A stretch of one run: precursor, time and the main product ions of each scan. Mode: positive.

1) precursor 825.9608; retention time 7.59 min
No.;m/z;rel. int.
1;198.9789;10
2;238.9671;12
3;243.8992;12
4;245.8972;11
5;248.9236;8
6;263.9028;14
7;274.9610;8
8;299.1200;12
9;316.8345;10
10;329.9779;8
11;337.8965;9
12;523.4833;11
13;581.9330;32
14;588.5552;7
15;695.8981;8
16;709.3750;11
17;824.4358;9
18;825.9707;100

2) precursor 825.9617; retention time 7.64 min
No.;m/z;rel. int.
1;176.0356;10
2;212.9066;14
3;216.9550;13
4;245.8962;14
5;263.9076;22
6;266.8753;10
7;293.1328;10
8;337.8855;10
9;342.9007;17
10;443.2089;12
11;469.9214;21
12;499.3854;12
13;541.9207;10
14;602.9583;10
15;739.4490;17
16;769.4697;10
17;823.5187;11
18;825.9636;100

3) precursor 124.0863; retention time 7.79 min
No.;m/z;rel. int.
1;123.0872;7
2;124.0387;12
3;124.0870;100

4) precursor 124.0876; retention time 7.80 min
No.;m/z;rel. int.
1;123.0843;10
2;123.1027;8
3;124.0873;100
4;124.1682;3

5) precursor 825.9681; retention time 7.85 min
No.;m/z;rel. int.
1;156.1884;14
2;176.0402;16
3;229.9207;24
4;245.8936;42
5;252.9236;30
6;253.1033;17
7;300.2219;14
8;307.1870;22
9;347.9897;24
10;371.9640;29
11;381.3004;20
12;408.8651;20
13;422.3107;14
14;450.9594;16
15;469.9351;29
16;561.9236;16
17;602.3484;15
18;825.9619;100

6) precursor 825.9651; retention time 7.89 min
No.;m/z;rel. int.
1;198.9767;27
2;312.9349;13
3;379.2500;21
4;382.3031;17
5;422.3316;18
6;447.9212;16
7;469.9203;24
8;541.9850;14
9;561.9248;19
10;592.4023;15
11;693.9597;15
12;695.9268;12
13;737.4614;26
14;739.4790;22
15;783.6133;15
16;823.5476;16
17;824.4062;16
18;825.9619;100

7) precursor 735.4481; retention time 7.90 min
No.;m/z;rel. int.
1;155.0089;2
2;198.9723;3
3;207.9005;3
4;219.1746;6
5;301.1905;4
6;302.1714;2
7;423.1651;3
8;435.2920;3
9;457.2686;5
10;565.4381;3
11;566.5112;4
12;589.7880;3
13;603.3620;2
14;639.4139;3
15;691.8708;2
16;733.4423;2
17;733.4865;5
18;735.4459;100

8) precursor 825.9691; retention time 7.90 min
No.;m/z;rel. int.
1;232.9191;13
2;233.1720;26
3;243.9032;30
4;259.1629;18
5;357.9005;16
6;387.2529;27
7;429.8935;13
8;433.9412;27
9;469.9008;18
10;494.8210;15
11;532.1751;20
12;572.7530;14
13;581.9572;17
14;583.8854;15
15;693.9431;27
16;694.9394;16
17;824.4277;24
18;825.9587;100

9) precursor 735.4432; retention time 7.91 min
No.;m/z;rel. int.
1;198.9844;3
2;205.1198;3
3;219.1186;2
4;219.1731;8
5;299.2625;3
6;301.1774;4
7;338.1301;3
8;362.3172;3
9;378.3493;3
10;385.2423;3
11;422.2416;4
12;423.1545;3
13;435.2797;2
14;457.2490;3
15;470.2927;2
16;565.5115;3
17;661.4216;3
18;735.4460;100

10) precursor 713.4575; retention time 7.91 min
No.;m/z;rel. int.
1;163.1117;48
2;195.0043;17
3;259.1699;26
4;323.1490;100
5;324.1559;19
6;379.2138;95
7;380.2294;20
8;415.1740;15
9;472.2597;13
10;489.2092;45
11;523.4879;16
12;524.4774;20
13;527.2648;41
14;545.2733;40
15;546.2691;22
16;583.3257;15
17;601.3476;45
18;602.3374;14

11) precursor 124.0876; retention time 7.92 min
No.;m/z;rel. int.
1;123.0952;22
2;124.0357;13
3;124.0870;100
4;124.2705;3

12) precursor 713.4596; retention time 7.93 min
No.;m/z;rel. int.
1;163.1177;38
2;175.0973;18
3;181.1902;14
4;195.0065;21
5;259.1629;25
6;260.1704;27
7;323.1484;100
8;348.7818;15
9;379.2060;66
10;380.2202;39
11;471.2149;16
12;489.2140;56
13;523.4713;26
14;527.2573;22
15;527.2889;17
16;545.2791;64
17;584.3323;15
18;601.3337;26

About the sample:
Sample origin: Staphylococcus aureus
Acquired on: maXis
Clinical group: atopic dermatitis
Material: bacterial isolate extract
Extract: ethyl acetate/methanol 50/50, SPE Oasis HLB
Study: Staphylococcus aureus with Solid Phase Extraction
